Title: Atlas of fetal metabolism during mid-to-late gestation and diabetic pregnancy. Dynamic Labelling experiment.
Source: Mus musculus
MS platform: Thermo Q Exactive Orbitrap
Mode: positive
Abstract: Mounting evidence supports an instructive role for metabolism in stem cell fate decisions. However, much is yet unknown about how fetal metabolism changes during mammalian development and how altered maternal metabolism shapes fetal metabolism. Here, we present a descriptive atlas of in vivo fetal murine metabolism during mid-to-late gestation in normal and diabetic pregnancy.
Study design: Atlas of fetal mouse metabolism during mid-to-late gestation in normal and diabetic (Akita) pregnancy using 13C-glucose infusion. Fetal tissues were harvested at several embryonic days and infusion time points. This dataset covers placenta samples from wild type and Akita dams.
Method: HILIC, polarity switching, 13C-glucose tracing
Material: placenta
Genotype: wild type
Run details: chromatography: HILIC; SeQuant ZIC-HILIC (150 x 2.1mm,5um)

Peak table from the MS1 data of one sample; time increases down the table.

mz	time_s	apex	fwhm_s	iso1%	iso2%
89.0601	1382	2.0e4	20	-	-
243.1483	1382	1.9e4	13	-	-
166.0859	1382	1.9e4	16	-	-
139.1115	1382	1.8e4	23	-	-
137.1322	1382	1.8e4	16	-	-
107.0857	1382	1.8e4	16	-	-
111.0806	1382	1.8e4	49	-	-
217.1580	1382	1.7e4	13	-	-
255.2309	1382	1.7e4	13	-	-
183.1011	1382	1.7e4	16	-	-
219.9824	1382	1.6e4	16	-	-
121.1012	1382	1.6e4	16	-	-
261.1589	1382	1.6e4	16	-	-
141.0907	1382	1.5e4	381	-	-
171.1377	1382	1.5e4	23	-	-
105.0337	1382	1.5e4	13	-	-
209.1535	1382	1.4e4	16	-	-
179.9900	1382	1.4e4	23	-	-
336.1794	1382	1.4e4	16	-	-
151.1115	1382	1.4e4	23	-	-
115.0754	1382	1.3e4	328	-	-
258.2057	1382	1.3e4	10	-	-
191.1637	1382	1.3e4	13	-	-
186.1486	1382	1.3e4	13	-	-
121.9661	1382	1.3e4	20	-	-
183.1377	1382	1.2e4	16	-	-
149.1322	1382	1.2e4	13	-	-
153.1271	1382	1.2e4	20	-	-
191.1789	1382	1.2e4	16	-	-
181.1219	1382	1.2e4	16	-	-
223.1685	1382	1.2e4	30	-	-
185.1533	1382	1.2e4	16	-	-
115.9641	1382	1.2e4	26	-	-
81.0703	1382	1.2e4	30	-	-
225.1841	1382	1.1e4	20	-	-
169.1220	1382	1.1e4	20	-	-
244.1324	1382	1.1e4	13	-	-
223.0957	1382	1.0e4	20	-	-
167.1064	1382	1.0e4	444	-	-
97.0651	1382	1.0e4	171	-	-
285.1798	1382	9.7e3	13	-	-
291.1694	1382	9.6e3	16	-	-
157.0856	1382	8.8e3	190	-	-
178.9859	1382	8.8e3	16	-	-
171.1012	1382	8.7e3	56	-	-
198.1123	1382	8.5e3	20	-	-
230.9159	1382	8.4e3	13	-	-
121.0648	1382	8.0e3	16	-	-
165.1271	1382	7.9e3	13	-	-
156.1016	1382	7.8e3	26	-	-
167.1427	1382	7.6e3	20	-	-
229.1794	1382	7.4e3	13	-	-
83.0859	1382	6.6e3	37	-	-
105.0700	1382	6.5e3	20	-	-
99.0807	1382	5.9e3	36	-	-
238.1794	1386	7.5e4	13	-	-
158.1537	1386	7.5e4	16	-	-
144.9819	1386	7.2e4	23	-	-
173.1169	1386	7.1e4	16	-	-
117.0699	1386	6.4e4	16	-	-
280.2626	1386	5.1e4	13	-	-
211.1689	1386	4.7e4	16	-	-
193.1583	1386	4.6e4	13	-	-
170.1172	1386	4.0e4	13	-	-
153.0907	1386	3.8e4	16	-	-
272.2576	1386	3.6e4	13	-	-
146.9801	1386	3.5e4	20	-	-
135.0802	1386	3.3e4	13	-	-
186.1849	1386	3.2e4	13	-	-
142.1224	1386	2.9e4	13	-	-
175.1478	1386	2.7e4	13	-	-
200.1641	1386	2.6e4	13	-	-
198.1848	1386	2.5e4	13	-	-
336.3248	1386	2.3e4	10	-	-
156.1380	1386	2.3e4	20	-	-
327.0769	1386	2.2e4	10	-	-
197.1533	1386	2.1e4	16	-	-
197.1280	1386	2.0e4	13	-	-
168.1380	1386	1.8e4	16	-	-
226.1796	1386	1.7e4	13	-	-
256.2264	1386	1.6e4	16	-	-
154.1223	1386	1.5e4	16	-	-
112.1077	1386	1.4e4	13	-	-
193.0017	1386	1.4e4	13	-	-
278.2468	1386	1.4e4	10	-	-
133.1010	1386	1.3e4	16	-	-
112.0759	1386	1.1e4	63	-	-
184.1693	1386	1.1e4	17	-	-
158.1173	1386	1.0e4	39	-	-
182.1172	1386	1.0e4	23	-	-
151.0863	1386	1.0e4	17	-	-
93.0702	1386	9.9e3	10	-	-
194.1538	1386	9.2e3	13	-	-
214.9833	1386	9.0e3	16	-	-
181.1582	1386	8.8e3	16	-	-
207.1740	1386	8.5e3	30	-	-
165.0907	1386	5.5e3	56	-	-
126.0549	1386	5.4e3	73	-	-
128.0817	1386	5.2e3	93	-	-
150.0911	1386	4.8e3	26	-	-
228.2316	1389	7.2e4	13	-	-
200.2005	1389	6.2e4	13	-	-
310.3093	1389	4.7e4	13	-	-
172.1692	1389	4.0e4	13	-	-
247.1797	1389	3.8e4	13	-	-
210.1849	1389	3.3e4	16	-	-
125.0709	1389	3.0e4	20	-	-
214.2159	1389	2.9e4	13	-	-
144.1380	1389	2.5e4	16	-	-
284.2940	1389	2.2e4	10	-	-
169.1332	1389	2.1e4	23	-	-
209.0594	1389	1.6e4	20	-	-
222.1847	1389	1.5e4	13	-	-
181.1332	1389	1.3e4	13	-	-
219.0469	1389	1.2e4	13	-	-
166.1224	1389	1.1e4	10	-	-
140.1067	1389	1.1e4	20	-	-
128.9476	1389	1.1e4	68	-	-
138.0911	1389	8.0e3	30	-	-
137.0707	1389	4.2e3	87	-	-
122.0964	1392	3.8e4	17	-	-
295.0695	1392	3.4e4	10	-	-
113.1091	1392	1.0e4	17	-	-
180.1016	1392	9.3e3	27	-	-
286.9274	1392	8.4e3	31	-	-
404.4335	1395	5.5e3	31	-	-
112.0508	1395	4.3e3	37	-	-
680.4780	1399	6.7e4	24	50	11
274.2731	1399	5.7e4	13	-	-
685.4334	1399	1.9e4	24	39	-
369.3826	1399	1.4e4	30	-	-
158.0961	1399	1.2e4	17	-	-
122.0600	1399	9.8e3	103	-	-
138.0659	1399	5.1e3	287	-	-
573.9498	1399	4.3e3	192	-	-
228.1226	1399	3.9e3	182	-	-
246.2420	1402	7.4e4	17	15	-
341.3514	1402	1.5e4	27	19	-
285.2891	1402	8.6e3	27	-	-
387.1605	1402	5.7e3	51	-	-
662.4986	1402	5.4e3	21	-	-
195.1125	1402	4.8e3	24	-	-
130.0650	1402	3.2e3	38	-	-
115.0503	1402	3.2e3	31	-	-
218.2109	1406	2.2e4	20	-	-
313.3203	1406	1.7e4	30	26	-
145.0757	1406	1.6e4	20	-	-
88.0397	1406	3.3e3	69	-	-
288.1434	1406	2.3e3	58	-	-
405.1710	1409	3.8e3	58	-	-
112.1081	1413	2.2e4	44	-	-
647.4567	1413	8.5e3	27	-	-
512.5024	1413	4.8e3	17	-	-
561.8270	1413	3.0e3	48	-	-
208.9338	1413	2.7e3	62	-	-
361.1448	1413	1.9e3	17	-	-
154.0529	1416	5.6e3	69	-	-
262.1430	1416	3.0e3	89	-	-
232.0398	1419	1.4e4	75	-	-
128.9493	1419	1.2e4	17	-	-
128.9583	1419	1.1e4	51	-	-
540.5331	1419	3.4e3	27	-	-
519.8364	1419	2.9e3	27	-	-
200.9678	1419	2.7e3	21	-	-
127.0502	1419	2.3e3	45	-	-
168.0686	1423	4.2e4	287	-	-
130.1225	1423	2.9e4	199	10	-
206.0244	1423	5.6e3	130	-	-
174.1486	1423	2.4e3	86	-	-
150.0910	1423	1.9e3	21	-	-
313.2839	1426	3.3e3	14	-	-
551.9676	1426	2.8e3	86	-	-
358.8915	1426	2.6e3	38	-	-
278.2471	1430	3.0e3	38	-	-
140.0701	1430	2.6e3	21	-	-
197.1168	1430	2.4e3	55	-	-
369.0222	1433	5.9e4	55	18	73
376.8720	1433	2.1e3	34	-	-
413.0119	1436	1.1e4	55	-	-
415.0124	1436	8.8e3	58	-	-
132.0765	1436	2.9e3	175	-	-
240.1224	1436	2.5e3	31	-	-
130.0319	1436	2.1e3	41	-	-
132.0653	1436	2.0e3	24	-	-
280.1616	1436	2.0e3	27	-	-
182.0479	1440	2.3e3	41	-	-
268.1034	1440	1.9e3	17	-	-
297.1588	1443	2.4e3	72	-	-
222.9497	1443	2.2e3	31	-	-
544.7951	1443	2.1e3	28	-	-
242.2834	1447	2.0e3	28	-	-
112.1081	1450	2.3e4	48	-	-
156.0418	1453	4.6e3	107	-	-
482.4034	1453	2.6e3	72	-	-
477.8447	1453	2.1e3	24	-	-
445.1187	1457	2.3e3	76	-	-
146.0809	1457	2.3e3	48	-	-
103.9558	1457	2.0e3	41	-	-
204.1226	1461	2.7e3	93	-	-
200.1277	1461	2.4e3	35	-	-
